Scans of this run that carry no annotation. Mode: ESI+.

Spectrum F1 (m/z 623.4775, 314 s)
# m/z|relative abundance
59.0634|2
255.0889|4
293.2108|9
369.3460|5
370.3559|8
383.3263|3
425.3723|7
493.2047|4
494.1834|1
510.1911|2
563.2852|2
588.4683|2
605.4739|23
606.3202|24
606.4651|8
623.4719|100

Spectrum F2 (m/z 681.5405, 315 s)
# m/z|relative abundance
59.0616|7
125.1381|1
331.1328|1
369.3525|6
370.3534|6
383.3334|8
387.1934|1
433.1460|3
583.2502|3
621.3113|7
621.3318|5
639.3174|1
664.4523|10
681.5336|100

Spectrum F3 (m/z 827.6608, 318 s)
# m/z|relative abundance
184.0737|20
809.5873|100

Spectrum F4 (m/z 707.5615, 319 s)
# m/z|relative abundance
59.0625|1
184.0711|1
219.1763|1
220.1748|1
319.2921|1
354.3275|1
369.3521|1
383.3367|1
494.4965|1
500.4827|1
518.4966|1
524.5039|9
634.3243|1
634.3398|1
647.4514|1
648.4957|15
672.5005|1
707.5604|100

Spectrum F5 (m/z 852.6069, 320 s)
# m/z|relative abundance
184.0730|19
834.5969|100
852.6066|87

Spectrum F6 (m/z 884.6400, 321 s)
# m/z|relative abundance
184.0725|17
808.5827|100
826.5934|68
849.5803|5
866.6103|8

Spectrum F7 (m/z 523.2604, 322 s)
# m/z|relative abundance
107.0502|6
131.0499|4
131.0847|6
144.0586|4
159.0210|9
159.0806|33
184.0862|2
215.0841|9
253.1212|4
523.2552|100

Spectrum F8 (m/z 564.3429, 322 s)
# m/z|relative abundance
195.0629|21
196.0654|9
217.1559|3
219.1728|45
260.1640|19
346.1786|40
367.3308|10
413.3286|8
413.3441|3
529.3945|11
547.4096|18
547.4789|3
562.5891|5
564.3459|100

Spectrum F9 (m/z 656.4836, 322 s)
# m/z|relative abundance
161.1288|2
369.3481|46
383.3749|4
579.4460|12
603.4975|10
621.4368|6
638.3029|3
638.4741|8
639.3239|2
639.4188|5
639.5105|6
656.4848|100

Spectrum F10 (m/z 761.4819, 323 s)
# m/z|relative abundance
163.1135|6
179.1067|4
184.0744|5
219.1747|100
526.2941|8
576.2618|10
632.3322|52
664.4542|5
688.3957|45
743.5121|8
744.4515|43
744.5620|6

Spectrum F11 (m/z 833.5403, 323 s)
# m/z|relative abundance
179.1061|7
184.0721|22
205.1573|7
217.1643|8
219.1738|66
362.1740|16
524.2786|7
552.3398|100
580.3204|20
580.3429|19
632.4846|9
648.3272|15
650.5333|29
704.3893|21
770.4669|15
770.5076|75
770.5609|9
773.5518|22
774.5029|15
774.5291|47
788.5085|50
798.5040|95
798.5670|14
815.5852|8
815.6592|7
816.5252|7
816.5458|8
830.9156|10

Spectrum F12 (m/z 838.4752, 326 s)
# m/z|relative abundance
184.0732|11
431.3530|100
820.5939|37

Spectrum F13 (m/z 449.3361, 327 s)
# m/z|relative abundance
59.0629|82
149.0242|5
167.0692|4
431.3764|9
432.3535|55
449.3344|100

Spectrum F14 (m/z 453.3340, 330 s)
# m/z|relative abundance
88.1139|2
102.1299|3
187.0368|19
239.1515|2
435.3836|6
435.4238|1
453.3347|100

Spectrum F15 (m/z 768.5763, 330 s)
# m/z|relative abundance
347.1856|6
365.1964|10
367.3336|16
369.3511|83
383.3315|34
384.3356|4
733.5432|22
751.5443|15
768.5748|100

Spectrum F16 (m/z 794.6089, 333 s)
# m/z|relative abundance
59.0622|2
184.0712|5
277.2162|6
355.1799|2
367.3365|3
369.3539|8
383.3274|3
411.3593|2
465.3533|8
477.3253|5
483.3626|4
503.3497|4
521.3432|2
589.4661|2
589.4862|4
605.4776|2
615.4954|8
633.4722|1
635.4427|8
699.4913|3
741.5515|10
759.5609|11
759.5880|8
776.5450|2
776.5859|8
777.5607|5
777.5955|7
794.5986|100

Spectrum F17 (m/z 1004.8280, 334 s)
# m/z|relative abundance
369.3498|42
540.4388|36
558.4486|100
614.4730|7
951.6509|5
1004.8239|17

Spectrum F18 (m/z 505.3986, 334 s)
# m/z|relative abundance
59.0626|48
136.0448|3
149.0215|4
408.3419|4
449.3441|4
470.3725|20
505.4007|100

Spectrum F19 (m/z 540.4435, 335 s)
# m/z|relative abundance
89.0645|2
97.0991|2
133.0854|2
147.1152|3
161.1347|3
179.1758|2
203.1791|3
219.2131|6
259.2445|3
327.2007|3
369.3553|49
455.1577|2
491.4585|7
505.4524|2
523.2773|3
523.4549|3
540.4429|100

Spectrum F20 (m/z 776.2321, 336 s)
# m/z|relative abundance
184.0727|3
207.0277|1
221.0839|2
223.0635|6
266.9999|3
281.0507|13
297.0829|6
299.0606|2
315.0917|1
341.0186|8
355.0688|32
371.0987|32
389.1122|4
415.0351|3
429.0899|16
445.1184|20
463.1293|1
503.1034|11
519.1403|8
593.4563|5
717.4423|4
725.1693|1
741.1918|15
758.5845|2
774.0597|1
776.2256|100

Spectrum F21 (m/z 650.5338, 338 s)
# m/z|relative abundance
337.2724|6
597.4835|26
615.4918|100

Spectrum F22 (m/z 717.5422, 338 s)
# m/z|relative abundance
184.0732|19
367.3347|4
370.3573|4
383.3310|100
681.4973|5
699.5101|6
699.5452|10
700.4921|6

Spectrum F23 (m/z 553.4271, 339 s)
# m/z|relative abundance
59.0624|3
149.0709|4
161.1288|2
167.0843|8
185.0919|2
191.1750|2
203.1864|7
313.1856|12
328.0802|8
329.0946|1
369.3562|25
383.3308|1
384.1478|12
385.1351|2
440.2113|10
441.2088|22
496.2568|4
496.2851|4
497.2708|27
535.4156|3
535.4303|15
535.4500|3
553.4339|100

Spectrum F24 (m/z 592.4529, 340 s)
# m/z|relative abundance
369.3529|100
385.3483|6
512.4138|5
574.4918|7
575.4458|11

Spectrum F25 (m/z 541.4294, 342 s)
# m/z|relative abundance
173.0930|7
273.2621|4
327.2046|7
369.3499|100
370.3632|8
383.3233|10
383.3647|23
524.4142|21
541.4346|33

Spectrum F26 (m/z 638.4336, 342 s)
# m/z|relative abundance
88.1126|14
279.1138|5
453.1226|7
509.1824|21
565.2474|21
603.4924|9
621.3058|100
638.4354|62

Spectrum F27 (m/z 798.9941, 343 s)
# m/z|relative abundance
149.0219|29
167.0371|9
184.0728|26
219.1670|7
279.1573|11
293.2077|6
367.3376|7
369.3523|20
391.2840|100
397.3722|5
411.3131|8
429.3777|6
465.2913|5
483.3625|5
507.3459|5
591.4987|8
605.4643|11
745.5259|4
745.5587|5
763.5647|19
763.6011|7
780.5449|19
780.5817|31
781.5474|10
781.5861|8

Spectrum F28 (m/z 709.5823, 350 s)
# m/z|relative abundance
184.0736|2
383.3282|1
496.5096|1
502.5036|2
520.5113|1
526.5161|14
650.5084|28
709.5804|100

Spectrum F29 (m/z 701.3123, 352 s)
# m/z|relative abundance
184.0742|100
312.2393|6
338.2923|5
369.3495|34
370.3473|15
370.3691|20
383.3299|55
384.3377|17
385.3287|7
385.3475|7
416.3226|9
549.4032|9
550.4042|6
641.5111|9
666.5176|44
683.5388|46
684.4895|7
687.0444|7

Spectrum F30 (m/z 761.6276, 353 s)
# m/z|relative abundance
184.0731|24
703.5727|100

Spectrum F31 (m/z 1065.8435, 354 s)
# m/z|relative abundance
184.0735|11
542.4859|4
666.4794|12
703.5742|94
704.5712|8
714.5529|4
725.5554|65
726.5569|7
1065.8405|100

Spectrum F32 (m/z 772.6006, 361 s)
# m/z|relative abundance
184.0734|9
333.2071|7
351.2171|9
367.3355|7
369.3517|100
370.3540|5
701.5477|9
719.5599|37
737.5686|10
755.5741|5

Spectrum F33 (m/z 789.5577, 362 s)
# m/z|relative abundance
184.0736|18
349.2016|6
367.2092|6
368.2159|5
368.3401|5
369.3514|83
370.3556|100
384.3370|4
403.2018|4
421.1833|9
603.5360|5
604.5371|5
631.4351|7
713.5488|5
718.5447|11
729.5239|6
736.5506|16
754.5657|17
771.5380|8
771.5855|7
772.5731|15

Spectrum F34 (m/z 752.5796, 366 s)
# m/z|relative abundance
367.3355|37
369.3515|34
383.3316|82
384.3336|6
385.3378|5
573.4899|3
693.4976|5
699.5416|18
717.5490|20
735.5489|20
752.5745|100

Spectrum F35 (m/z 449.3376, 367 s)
# m/z|relative abundance
59.0634|100
449.3364|99

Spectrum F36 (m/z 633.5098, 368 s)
# m/z|relative abundance
179.1425|8
265.1037|5
277.2135|12
339.2882|9
369.3474|14
370.3541|29
601.3350|7
615.4990|100
633.5070|74

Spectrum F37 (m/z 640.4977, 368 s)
# m/z|relative abundance
161.1333|6
243.2131|5
255.1201|5
327.2881|7
369.3516|100
510.1855|5
580.4277|5
587.4999|7
605.4678|7
605.5123|21
622.4795|6
623.3145|18
623.4493|5
623.4738|6

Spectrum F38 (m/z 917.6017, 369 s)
# m/z|relative abundance
217.1581|2
219.1750|16
260.1691|3
306.1054|2
307.1173|4
346.1707|2
362.1704|3
363.1772|3
369.3577|2
524.2740|3
525.2687|2
564.3365|8
564.3586|3
581.3415|3
686.3882|5
687.3749|4
742.4299|1
742.4656|1
743.4271|4
743.4576|11
799.5087|34
806.5756|2
857.5269|2
859.5739|2
882.6139|4
882.6528|2
899.7349|2
917.5936|100

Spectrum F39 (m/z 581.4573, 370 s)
# m/z|relative abundance
277.1794|8
369.3530|7
463.4104|12
519.4758|77
529.4623|9
547.4728|31
564.4978|100
581.4652|12

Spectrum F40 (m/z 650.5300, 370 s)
# m/z|relative abundance
277.2148|8
313.2736|5
339.2879|8
351.2528|6
369.3513|6
615.4986|100
633.5058|33
650.5205|14

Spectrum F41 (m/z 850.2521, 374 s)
# m/z|relative abundance
184.0727|2
223.0631|3
266.9978|3
281.0511|7
297.0869|4
299.0599|2
341.0174|9
355.0693|38
359.0327|2
371.1003|30
429.0871|14
445.1184|20
463.1326|2
503.1078|4
519.1417|3
577.1239|3
815.2081|14
832.5764|4
850.2483|100

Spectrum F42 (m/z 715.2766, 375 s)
# m/z|relative abundance
147.1174|5
161.1329|24
184.0720|8
347.1885|18
367.3338|22
369.3504|31
370.3464|7
383.3284|100
384.3200|11
398.3829|15
697.5308|25

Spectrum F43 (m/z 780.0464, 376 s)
# m/z|relative abundance
184.0736|44
185.0765|5
758.5681|79
759.5706|100
760.5739|40

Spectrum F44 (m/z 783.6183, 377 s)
# m/z|relative abundance
125.0003|7
184.0734|100
185.0763|44
781.0535|19

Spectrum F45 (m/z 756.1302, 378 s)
# m/z|relative abundance
161.1333|5
184.0733|100
334.2170|8
367.3222|12
367.3441|11
368.3293|15
368.3480|19
369.3525|93
370.3614|30
371.3519|6
703.5648|33

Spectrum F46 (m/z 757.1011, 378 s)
# m/z|relative abundance
161.1357|7
184.0731|100
185.0746|9
185.0807|10
233.2337|6
367.3362|54
368.3462|15
369.3505|88
370.3534|45
370.3698|7
371.3709|5
383.3211|5
478.3264|6
502.3235|6
502.3460|13
517.3286|6
534.5128|9
575.4844|12
628.9351|6
703.5557|43
721.5604|20
740.5292|7

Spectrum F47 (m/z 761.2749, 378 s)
# m/z|relative abundance
184.0735|100
185.0766|37
186.0774|24
759.5649|4

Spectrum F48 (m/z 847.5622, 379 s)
# m/z|relative abundance
184.0736|9
185.0750|4
217.1630|5
219.1745|16
369.3525|7
564.3488|10
742.4327|5
743.4512|7
758.5682|8
759.5771|29
760.5720|100
799.5167|27
799.5500|4
830.5753|6

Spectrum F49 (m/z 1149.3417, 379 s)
# m/z|relative abundance
184.0731|7
758.5689|100
759.5739|21
780.5492|6
781.5538|6
782.5690|51
783.5727|5
1149.3400|11

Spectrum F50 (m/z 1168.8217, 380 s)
# m/z|relative abundance
184.0741|6
758.5650|40
759.5695|48
760.5740|25
761.5798|8
782.5651|5
783.5709|8
784.5773|17
785.5854|18
786.5960|9
808.5835|8
809.5816|5
1168.8260|100

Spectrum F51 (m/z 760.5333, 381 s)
# m/z|relative abundance
124.9999|4
184.0733|100
185.0763|54
186.0777|26
758.1290|13

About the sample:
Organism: Rattus norvegicus
Study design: Plasma metabolomics of high and low capacity running rats fed ad libitum or calorie restricted (40%) for one year. Animals were sampled fed or fasted. The aim is to link caloric restriction effects to intrinsic oxidative capacity.
Material: plasma
Treatment: ad libitum feeding
Method: reversed phase LC-QTOF
Genotype: high capacity runner
Time: 52 weeks of diet
Feeding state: Fast
Title: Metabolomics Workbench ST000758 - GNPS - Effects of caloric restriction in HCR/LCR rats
